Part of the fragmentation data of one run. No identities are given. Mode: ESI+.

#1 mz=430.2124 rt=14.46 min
mass/charge	rel_int
81.066	3
93.069	6
95.087	6
105.065	4
107.086	5
109.099	3
117.076	3
121.103	2
129.152	2
131.099	4
145.103	9
159.115	7
163.039	78
164.043	11
181.050	2
185.135	3
187.149	100
188.151	20
215.144	29
216.143	3
367.167	2
402.266	3

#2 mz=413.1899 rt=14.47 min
mass/charge	rel_int
81.069	3
91.053	2
93.070	7
95.083	9
105.068	7
107.085	4
117.068	3
119.086	5
131.085	21
131.144	2
132.090	2
133.094	2
145.100	18
146.102	3
159.115	12
163.039	60
163.109	2
164.041	6
187.148	100
188.151	16
215.141	16
216.151	3

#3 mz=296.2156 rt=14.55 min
mass/charge	rel_int
81.067	9
83.081	8
91.055	19
93.071	14
95.084	27
97.063	9
105.070	100
107.085	31
109.101	10
117.085	9
119.084	31
121.103	10
131.085	11
133.105	11
135.119	8
145.099	33
147.114	23
159.120	14
161.133	18
173.130	13
177.126	8
201.166	12

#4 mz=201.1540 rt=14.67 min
mass/charge	rel_int
79.053	5
91.055	11
93.069	3
95.085	5
103.052	5
105.070	39
115.057	3
115.134	2
117.069	11
119.084	8
121.101	3
129.074	5
130.080	12
131.085	14
133.105	4
143.086	9
144.098	2
145.101	100
146.104	6
147.112	3
157.104	8
159.116	17

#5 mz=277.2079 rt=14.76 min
mass/charge	rel_int
53.044	5
67.054	14
69.070	6
77.041	11
79.054	65
81.070	35
91.052	28
93.070	100
94.075	11
95.085	17
105.068	14
107.084	48
109.104	6
119.087	7
121.101	40
131.095	5
135.117	25
143.087	5
145.100	6
147.117	5
149.131	10
175.149	8

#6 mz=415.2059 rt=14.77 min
mass/charge	rel_int
81.070	6
147.114	8
159.112	8
163.040	100
163.135	7
164.044	12
173.134	7
189.164	28
190.171	6
201.159	7
219.170	5
233.184	7

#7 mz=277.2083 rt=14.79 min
mass/charge	rel_int
67.055	17
69.072	7
77.039	10
79.054	55
80.057	7
81.070	20
91.054	19
93.069	100
94.076	7
95.084	25
105.043	6
105.068	22
107.086	37
109.102	6
119.092	10
120.084	5
121.102	29
133.096	10
135.115	35
136.119	5
149.132	22
199.122	5

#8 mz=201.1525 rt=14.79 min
mass/charge	rel_int
67.054	6
79.053	4
91.053	9
95.083	6
105.070	30
106.073	3
107.085	5
109.101	4
116.064	3
117.069	9
119.088	7
129.069	5
130.078	12
131.088	11
143.083	9
144.091	7
145.100	100
146.106	10
147.112	3
158.105	3
159.118	17
160.152	3

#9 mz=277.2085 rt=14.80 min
mass/charge	rel_int
67.054	10
79.053	81
81.069	33
83.087	6
91.054	22
92.067	8
93.069	100
94.074	14
95.084	10
97.071	7
105.070	13
107.088	33
109.099	11
117.073	7
119.087	16
121.100	50
123.121	9
133.101	16
135.115	33
137.102	7
161.133	7
163.153	7

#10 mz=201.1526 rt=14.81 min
mass/charge	rel_int
79.058	5
91.053	18
93.068	5
95.086	7
105.069	52
109.097	7
115.055	4
117.071	13
119.084	9
128.061	4
129.083	5
130.077	16
131.085	15
143.090	6
144.093	5
145.102	100
146.106	13
147.121	7
157.098	7
158.104	5
159.115	25
175.161	5

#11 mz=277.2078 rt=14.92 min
mass/charge	rel_int
67.057	15
69.069	12
77.036	18
79.054	49
81.070	32
83.083	7
91.056	13
93.070	100
95.085	11
97.095	5
105.070	10
107.086	40
111.046	5
119.084	15
121.103	21
122.103	6
123.132	5
133.101	13
135.115	17
147.118	9
175.123	7
199.145	5

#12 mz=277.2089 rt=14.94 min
mass/charge	rel_int
67.053	19
69.070	21
77.039	20
79.053	44
80.058	6
81.069	24
83.050	5
83.086	12
91.053	34
93.070	100
94.074	8
95.086	14
105.068	14
107.088	33
108.087	12
109.101	9
119.086	15
121.101	43
131.082	6
133.102	8
135.120	21
149.132	6

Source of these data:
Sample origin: Eremophila ciliata
MS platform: micrOTOF-Q II
Preparation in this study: Leaf material extracted (weight normalised), 50% acetonitrile extract, LC-MS/MS on micrOTOF-Q II, used for feature-based molecular networking.
Material: leaf extract
Phylogenetic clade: h
Setting: southwestern temperate
Title: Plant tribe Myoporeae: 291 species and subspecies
